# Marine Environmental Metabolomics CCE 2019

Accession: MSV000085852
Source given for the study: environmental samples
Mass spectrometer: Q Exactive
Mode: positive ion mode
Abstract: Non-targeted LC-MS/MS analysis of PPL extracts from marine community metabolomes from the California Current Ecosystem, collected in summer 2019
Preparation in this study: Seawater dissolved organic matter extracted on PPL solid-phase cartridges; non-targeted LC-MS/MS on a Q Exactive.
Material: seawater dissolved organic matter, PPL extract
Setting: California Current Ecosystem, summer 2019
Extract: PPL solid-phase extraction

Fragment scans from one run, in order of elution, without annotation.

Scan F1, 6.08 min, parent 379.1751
• 379.179:1000
• 362.164:209
• 361.164:602
• 344.156:174
• 343.154:470
• 333.170:250
• 325.142:186
• 319.155:177
• 315.159:546
• 315.123:194
• 301.143:227
• 297.149:413
• 287.164:243
• 283.133:181
• 273.149:235
• 269.154:337
• 255.138:271
• 241.122:192
• 227.143:197
• 227.107:177
• 199.112:195
• 189.091:177
• 173.096:227
• 171.116:181
• 161.096:205
• 159.117:189
• 157.101:220
• 145.101:172
• 135.080:172
• 133.101:197
• 121.101:184
• 119.086:207
• 109.065:214
• 107.086:186
• 105.070:185
• 93.070:178

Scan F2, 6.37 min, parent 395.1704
• 378.158:803
• 377.160:1000
• 360.149:519
• 359.184:513
• 359.147:786
• 349.165:598
• 332.157:609
• 331.191:438
• 331.154:952
• 317.138:414
• 314.147:419
• 313.143:717
• 303.160:463
• 285.149:776
• 271.133:517
• 243.138:471
• 229.123:432
• 213.127:419
• 189.091:427
• 187.112:422
• 183.117:396
• 173.096:470
• 171.117:424
• 161.096:534
• 157.101:434
• 149.096:397
• 147.080:411
• 135.080:491
• 133.101:511
• 123.081:470
• 119.086:564
• 109.065:575
• 107.086:612
• 105.070:484
• 95.086:476
• 93.070:452

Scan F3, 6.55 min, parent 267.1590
• 267.158:655
• 249.149:1000
• 249.113:251
• 231.138:426
• 221.117:302
• 209.117:783
• 207.138:385
• 207.101:261
• 203.143:289
• 203.107:299
• 193.086:435
• 191.107:421
• 189.127:607
• 189.091:251
• 175.112:213
• 173.096:420
• 165.091:241
• 163.111:258
• 161.133:306
• 161.096:356
• 151.075:812
• 147.117:297
• 145.101:385
• 135.081:207
• 133.101:412
• 123.081:273
• 121.101:331
• 119.086:410
• 111.044:739
• 109.101:495
• 109.065:255
• 107.086:375
• 105.070:319
• 95.086:297
• 93.070:399
• 81.070:238

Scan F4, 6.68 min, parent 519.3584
• 519.359:1000
• 501.347:222
• 501.215:92
• 300.197:116
• 191.108:73
• 189.092:72
• 188.143:222
• 185.133:206
• 173.133:76
• 173.097:70
• 170.109:69
• 159.117:141
• 159.081:69
• 157.101:212
• 147.080:94
• 145.101:157
• 143.086:189
• 137.097:73
• 135.081:78
• 133.101:110
• 131.086:169
• 129.070:91
• 121.102:98
• 119.086:147
• 109.102:77
• 109.065:76
• 107.086:141
• 105.070:131
• 99.045:74
• 97.065:87
• 95.086:80
• 95.050:130
• 93.070:101
• 91.055:71
• 81.071:89
• 79.055:74

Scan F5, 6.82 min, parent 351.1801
• 351.181:1000
• 334.172:331
• 333.170:806
• 316.162:301
• 315.225:272
• 315.159:554
• 305.175:494
• 291.160:323
• 287.165:684
• 273.149:260
• 269.154:469
• 259.169:309
• 259.133:270
• 245.153:337
• 231.137:277
• 227.143:259
• 189.093:261
• 187.112:261
• 185.132:336
• 173.133:296
• 173.096:304
• 171.117:354
• 161.096:317
• 159.117:352
• 157.101:276
• 149.096:271
• 145.101:295
• 135.080:293
• 133.101:302
• 121.102:297
• 119.086:393
• 107.086:375
• 105.070:269
• 95.050:259
• 93.070:270
• 84.081:805

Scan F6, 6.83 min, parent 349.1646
• 349.165:1000
• 331.190:555
• 331.154:849
• 313.220:606
• 313.180:438
• 313.143:483
• 303.159:653
• 289.144:309
• 285.149:666
• 267.138:315
• 257.153:509
• 243.138:444
• 229.122:287
• 225.128:279
• 197.132:297
• 189.095:672
• 188.092:594
• 187.112:319
• 177.091:346
• 171.117:353
• 159.117:323
• 159.081:281
• 157.101:339
• 151.075:363
• 145.101:339
• 139.075:312
• 133.101:356
• 121.101:282
• 119.086:411
• 109.065:316
• 107.086:352
• 105.070:322
• 95.086:316
• 93.070:393
• 84.081:564
• 81.071:536

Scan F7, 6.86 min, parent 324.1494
• 324.150:75
• 307.154:123
• 289.144:38
• 288.172:1000
• 261.148:101
• 252.196:208
• 243.138:24
• 234.185:36
• 205.159:177
• 167.107:28
• 149.096:49
• 139.112:21
• 135.080:22
• 133.101:22
• 121.101:55
• 109.102:36
• 107.086:32
• 96.081:44
• 93.070:20

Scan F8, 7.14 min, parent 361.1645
• 361.163:1000
• 343.191:241
• 343.153:452
• 325.147:346
• 315.159:297
• 301.144:132
• 297.185:129
• 297.149:286
• 283.133:156
• 279.138:137
• 269.154:208
• 255.138:176
• 251.144:131
• 237.127:144
• 223.148:123
• 213.127:121
• 209.133:127
• 197.133:133
• 183.117:126
• 173.096:128
• 171.117:142
• 159.117:146
• 157.101:166
• 149.096:128
• 147.080:120
• 145.101:166
• 135.081:126
• 133.101:160
• 131.086:128
• 121.101:157
• 119.086:162
• 109.065:119
• 107.086:150
• 105.070:155
• 95.086:122
• 93.070:130

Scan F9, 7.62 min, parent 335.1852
• 335.185:1000
• 317.174:810
• 317.138:324
• 299.164:440
• 289.179:351
• 271.169:502
• 257.153:263
• 207.138:339
• 201.127:290
• 189.127:306
• 187.112:312
• 184.073:263
• 183.117:261
• 175.112:277
• 173.096:305
• 171.117:329
• 161.096:303
• 159.117:352
• 157.101:337
• 151.075:493
• 145.101:336
• 137.060:275
• 135.081:272
• 133.101:497
• 131.086:263
• 121.101:377
• 119.086:835
• 109.065:360
• 107.086:436
• 105.070:352
• 95.086:292
• 95.050:260
• 93.070:371
• 91.055:302
• 84.081:617
• 81.070:323

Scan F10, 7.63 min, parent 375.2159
• 375.216:1000
• 358.188:203
• 357.207:202
• 357.169:293
• 339.194:156
• 339.160:138
• 329.175:219
• 311.164:179
• 297.149:133
• 283.169:143
• 269.154:148
• 199.112:125
• 173.096:141
• 171.117:212
• 161.096:125
• 159.116:137
• 157.101:222
• 151.076:124
• 147.080:141
• 145.101:219
• 143.086:166
• 135.080:178
• 133.102:184
• 131.086:200
• 123.081:157
• 119.086:214
• 109.065:178
• 107.086:180
• 105.070:227
• 95.086:194
• 95.050:129
• 93.071:161
• 91.055:141
• 86.097:463
• 83.050:124
• 81.070:178

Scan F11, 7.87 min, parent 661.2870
• 611.248:29
• 506.192:1000
• 474.168:56
• 456.156:100
• 446.171:36
• 438.146:121
• 428.160:21
• 424.223:37
• 412.166:38
• 410.150:81
• 399.118:140
• 396.134:27
• 382.156:23
• 373.140:61
• 339.097:123
• 311.104:25
• 299.140:33
• 299.103:31
• 289.154:127
• 285.122:21
• 271.144:359
• 245.164:21
• 243.149:24
• 220.061:43
• 206.045:42
• 188.035:25
• 184.074:24
• 180.066:48
• 164.070:80
• 150.092:47
• 148.076:29
• 146.060:44
• 120.081:25
• 93.071:24

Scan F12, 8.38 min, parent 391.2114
• 373.201:101
• 355.190:76
• 327.195:52
• 217.122:56
• 195.102:51
• 177.091:52
• 171.117:50
• 169.086:70
• 167.034:75
• 159.117:50
• 159.081:61
• 157.101:55
• 151.076:86
• 149.096:72
• 149.023:1000
• 147.080:53
• 145.101:72
• 135.081:60
• 133.101:69
• 131.086:57
• 125.060:48
• 123.080:58
• 121.101:58
• 121.065:62
• 119.086:80
• 109.102:48
• 109.065:73
• 107.086:88
• 105.070:82
• 97.065:55
• 95.086:56
• 95.050:84
• 93.071:67
• 91.055:60
• 81.071:76
• 79.055:59

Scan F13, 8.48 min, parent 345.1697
• 345.168:1000
• 327.196:332
• 327.159:557
• 299.164:353
• 285.149:213
• 281.154:214
• 239.143:183
• 231.101:354
• 211.180:281
• 203.107:193
• 199.112:182
• 197.081:167
• 189.091:172
• 187.112:208
• 185.097:169
• 173.096:199
• 171.116:229
• 161.096:203
• 157.101:187
• 149.096:205
• 145.101:171
• 135.117:192
• 135.081:214
• 133.101:238
• 131.085:192
• 123.081:169
• 121.102:209
• 119.086:235
• 109.102:196
• 109.065:221
• 107.086:272
• 105.070:230
• 95.086:231
• 95.050:180
• 93.070:474
• 81.071:209

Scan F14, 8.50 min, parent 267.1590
• 267.158:515
• 249.185:36
• 249.148:526
• 235.152:73
• 231.138:85
• 221.154:63
• 207.138:150
• 203.143:49
• 193.122:43
• 193.086:271
• 189.127:88
• 185.133:45
• 181.086:41
• 179.070:47
• 165.128:1000
• 163.112:44
• 161.133:69
• 151.076:78
• 149.096:51
• 147.117:111
• 145.101:38
• 137.096:54
• 135.117:42
• 133.101:55
• 121.102:62
• 119.086:58
• 109.101:50
• 109.065:111
• 107.086:90
• 105.070:44
• 103.039:279
• 95.086:77
• 95.050:139
• 93.070:44
• 85.029:57
• 81.070:52

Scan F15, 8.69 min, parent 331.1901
• 331.189:1000
• 313.180:342
• 313.143:129
• 295.169:146
• 285.185:166
• 285.148:114
• 271.168:124
• 267.174:118
• 239.143:107
• 225.128:109
• 211.112:142
• 199.112:103
• 197.133:101
• 183.117:102
• 173.096:107
• 171.117:120
• 169.101:111
• 161.096:112
• 159.117:113
• 159.080:119
• 157.101:145
• 149.096:143
• 147.080:123
• 145.101:171
• 143.086:114
• 135.080:118
• 133.101:122
• 131.086:152
• 121.102:130
• 119.086:136
• 109.065:102
• 107.086:181
• 105.070:121
• 95.086:135
• 93.070:122
• 81.070:120

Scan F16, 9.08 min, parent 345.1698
• 345.169:1000
• 327.196:472
• 327.159:631
• 299.164:612
• 285.149:304
• 225.127:294
• 197.133:265
• 189.127:285
• 175.112:306
• 173.096:298
• 171.117:299
• 165.091:273
• 163.075:827
• 161.096:305
• 159.117:316
• 159.080:281
• 157.101:384
• 155.107:523
• 147.080:283
• 145.101:361
• 143.085:266
• 135.080:643
• 133.101:362
• 131.086:268
• 121.101:370
• 121.065:279
• 119.086:426
• 109.102:313
• 109.065:412
• 107.086:559
• 105.070:375
• 97.065:335
• 95.086:543
• 95.050:280
• 93.070:382
• 81.071:457

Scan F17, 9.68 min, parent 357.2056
• 357.204:1000
• 339.196:620
• 311.201:260
• 189.127:230
• 185.097:186
• 183.117:184
• 173.096:210
• 171.117:185
• 169.101:194
• 161.096:245
• 159.116:191
• 159.081:229
• 157.101:307
• 151.076:510
• 149.096:219
• 147.081:245
• 145.101:307
• 135.081:219
• 133.101:373
• 131.086:352
• 129.070:193
• 123.081:207
• 121.101:297
• 121.065:226
• 119.086:469
• 117.070:228
• 109.101:217
• 109.065:214
• 107.086:312
• 105.070:417
• 95.086:287
• 95.050:201
• 93.070:409
• 91.054:256
• 81.070:413
• 79.055:221

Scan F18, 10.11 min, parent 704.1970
• 540.310:55
• 529.232:39
• 185.133:25
• 184.073:1000
• 175.112:24
• 171.117:24
• 159.117:25
• 157.101:30
• 155.107:24
• 149.096:24
• 147.117:23
• 145.101:35
• 135.081:28
• 133.101:40
• 131.086:31
• 125.000:110
• 123.081:24
• 121.102:31
• 109.102:31
• 107.086:46
• 105.070:47
• 104.107:838
• 97.065:24
• 95.086:48
• 95.049:30
• 93.070:34
• 91.055:37
• 86.097:233
• 83.050:24
• 81.071:46
• 79.055:30

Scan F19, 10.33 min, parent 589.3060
• 186.078:37
• 185.077:235
• 184.073:1000
• 179.107:23
• 171.117:29
• 163.112:22
• 159.117:30
• 157.101:33
• 151.076:25
• 149.096:27
• 145.101:35
• 143.086:31
• 133.102:38
• 131.086:24
• 125.000:86
• 123.081:28
• 121.101:32
• 119.086:36
• 117.071:23
• 109.101:32
• 109.065:36
• 107.086:43
• 105.071:31
• 104.108:31
• 95.086:44
• 95.050:38
• 93.070:45
• 91.055:27
• 87.100:33
• 86.097:151
• 81.071:37
• 79.055:32

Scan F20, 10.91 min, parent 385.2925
• 385.291:1000
• 367.265:118
• 324.327:103
• 221.155:80
• 215.143:81
• 205.123:102
• 197.134:78
• 191.144:80
• 175.112:95
• 173.133:86
• 173.097:136
• 171.117:96
• 165.128:86
• 163.112:84
• 161.097:97
• 159.117:140
• 157.102:134
• 149.133:84
• 145.101:176
• 143.087:94
• 135.117:108
• 133.101:267
• 123.117:115
• 121.101:188
• 119.086:203
• 109.102:174
• 109.065:109
• 107.086:154
• 105.070:117
• 97.065:116
• 95.086:184
• 95.050:141
• 93.071:173
• 91.055:140
• 81.071:243
• 79.055:86

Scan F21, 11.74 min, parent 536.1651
• 503.107:32
• 415.037:105
• 359.028:88
• 344.976:159
• 299.062:1000
• 283.031:79
• 281.051:155
• 239.095:82
• 225.043:58
• 223.064:47
• 221.084:31
• 167.055:288
• 149.045:197
• 91.058:140

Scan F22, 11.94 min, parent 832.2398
• 638.951:49
• 596.958:53
• 584.844:50
• 531.598:54
• 504.954:55
• 478.876:52
• 429.088:85
• 418.994:93
• 415.038:125
• 388.298:56
• 373.081:188
• 359.029:392
• 355.070:1000
• 344.976:170
• 299.062:898
• 285.010:475
• 283.029:78
• 281.051:117
• 268.981:70
• 239.095:660
• 227.024:97
• 225.043:283
• 221.085:203
• 167.055:342
• 149.045:230
• 97.114:44
• 91.058:646

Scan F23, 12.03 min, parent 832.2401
• 429.088:65
• 418.996:74
• 415.036:92
• 400.984:22
• 373.081:99
• 359.029:226
• 355.070:1000
• 344.976:152
• 303.020:70
• 299.062:919
• 295.104:28
• 285.042:21
• 285.010:357
• 283.030:54
• 281.051:109
• 268.977:112
• 239.095:513
• 227.022:70
• 225.043:249
• 221.084:240
• 167.055:331
• 149.045:180
• 114.074:30
• 93.037:23
• 91.058:576

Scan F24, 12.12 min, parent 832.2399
• 799.826:39
• 747.666:31
• 657.595:33
• 642.086:31
• 503.100:34
• 429.090:53
• 418.995:95
• 415.037:91
• 400.981:38
• 373.080:92
• 359.028:295
• 355.070:1000
• 344.977:118
• 340.747:36
• 307.870:35
• 303.021:81
• 299.062:964
• 285.010:384
• 283.031:77
• 281.051:134
• 268.978:94
• 239.095:506
• 227.022:58
• 225.043:256
• 221.085:198
• 167.056:349
• 149.045:236
• 93.037:31
• 91.058:609

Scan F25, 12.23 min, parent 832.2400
• 468.519:51
• 418.997:84
• 418.698:61
• 415.037:133
• 373.081:117
• 364.096:54
• 359.029:298
• 355.070:1000
• 344.976:101
• 303.024:51
• 299.062:950
• 285.010:347
• 283.031:55
• 281.051:117
• 268.979:101
• 239.095:606
• 225.043:273
• 221.084:222
• 167.055:339
• 149.045:218
• 116.867:41
• 91.058:566

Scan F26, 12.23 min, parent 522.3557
• 522.356:892
• 486.379:1000
• 386.182:47
• 331.239:73
• 314.020:20
• 232.154:85
• 192.123:22
• 160.097:118
• 145.049:30
• 117.055:24
• 104.107:47
• 95.086:44
• 85.102:28
• 81.070:29

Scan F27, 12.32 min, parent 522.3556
• 522.356:1000
• 486.379:820
• 386.183:43
• 331.240:101
• 314.006:22
• 286.685:19
• 232.154:62
• 221.117:22
• 192.124:22
• 160.097:118
• 109.101:31
• 104.107:36
• 97.942:23
• 95.086:25
• 86.869:21
• 81.071:35

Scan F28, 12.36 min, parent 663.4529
• 663.449:64
• 627.355:58
• 607.392:251
• 562.365:23
• 551.328:477
• 495.266:1000
• 439.203:611
• 383.141:416
• 327.078:292
• 147.117:26
• 95.086:38
• 81.070:34

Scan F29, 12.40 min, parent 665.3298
• 665.329:1000
• 609.398:240
• 608.395:65
• 553.335:314
• 552.335:129
• 497.273:507
• 496.269:327
• 495.267:96
• 441.210:260
• 440.208:259
• 439.205:76
• 385.147:157
• 384.143:177
• 383.141:108
• 329.085:73
• 328.083:103
• 327.079:85
• 297.144:30
• 266.246:28
• 172.881:26

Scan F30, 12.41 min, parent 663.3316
• 663.332:59
• 607.391:239
• 551.328:455
• 495.266:1000
• 439.203:671
• 383.141:467
• 327.078:313
• 251.047:21

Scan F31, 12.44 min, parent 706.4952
• 663.455:318
• 607.392:631
• 551.328:523
• 495.266:1000
• 439.203:511
• 383.141:279
• 327.077:147

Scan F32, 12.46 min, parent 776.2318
• 503.108:23
• 445.119:44
• 429.089:210
• 415.038:39
• 373.081:117
• 371.101:270
• 359.028:639
• 355.070:1000
• 344.976:58
• 342.998:55
• 341.018:81
• 324.986:53
• 303.021:93
• 299.062:949
• 297.083:68
• 285.010:700
• 283.030:61
• 281.051:146
• 268.978:176
• 266.999:29
• 239.095:64
• 227.023:81
• 225.064:22
• 225.043:313
• 223.064:358
• 221.085:29
• 167.056:291
• 149.045:212
• 114.074:32
• 93.037:43
• 91.058:808
• 75.027:32

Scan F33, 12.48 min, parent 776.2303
• 429.405:38
• 429.087:236
• 415.039:68
• 373.081:119
• 371.103:236
• 361.027:85
• 360.028:50
• 359.028:646
• 357.069:146
• 356.073:86
• 355.112:73
• 355.070:1000
• 345.165:38
• 344.976:66
• 342.997:64
• 341.019:104
• 303.020:122
• 301.061:54
• 300.062:63
• 299.062:840
• 297.083:103
• 287.006:64
• 285.010:542
• 281.052:141
• 268.978:167
• 239.096:59
• 227.022:53
• 225.061:36
• 225.043:265
• 223.064:259
• 221.085:62
• 167.055:207
• 163.079:34
• 149.981:35
• 149.045:181
• 91.058:701

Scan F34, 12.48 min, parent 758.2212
• 429.088:102
• 415.036:127
• 359.029:342
• 355.068:131
• 344.976:178
• 342.999:46
• 341.017:35
• 324.987:39
• 299.062:1000
• 285.010:99
• 283.030:56
• 281.050:125
• 268.978:41
• 239.096:223
• 227.022:40
• 225.043:227
• 221.085:97
• 167.056:280
• 149.045:217
• 93.037:24
• 91.058:277

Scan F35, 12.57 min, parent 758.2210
• 503.107:46
• 429.089:114
• 415.037:117
• 359.028:369
• 355.070:140
• 344.977:172
• 342.998:35
• 341.017:47
• 324.985:36
• 299.062:1000
• 285.010:87
• 283.030:52
• 281.051:153
• 268.979:31
• 239.095:276
• 227.022:46
• 225.043:207
• 221.084:111
• 167.055:308
• 149.045:251
• 91.058:338

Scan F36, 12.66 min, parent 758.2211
• 503.107:37
• 429.089:109
• 415.037:120
• 373.080:20
• 359.028:358
• 355.070:117
• 344.976:176
• 342.996:36
• 341.018:42
• 324.987:32
• 299.062:1000
• 285.010:94
• 283.031:71
• 281.051:161
• 268.978:29
• 239.095:236
• 227.023:55
• 225.043:212
• 221.085:113
• 167.055:340
• 149.045:218
• 91.058:353

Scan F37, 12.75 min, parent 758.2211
• 503.106:37
• 429.088:99
• 415.038:148
• 359.028:394
• 355.069:134
• 344.976:207
• 342.998:33
• 341.019:56
• 324.987:60
• 303.021:25
• 299.062:1000
• 285.010:71
• 283.030:78
• 281.051:135
• 268.979:36
• 239.095:259
• 227.022:36
• 225.043:190
• 221.084:132
• 167.055:361
• 149.045:236
• 91.058:370

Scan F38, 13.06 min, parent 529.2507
• 529.251:420
• 437.204:1000
• 198.974:732
• 124.938:25
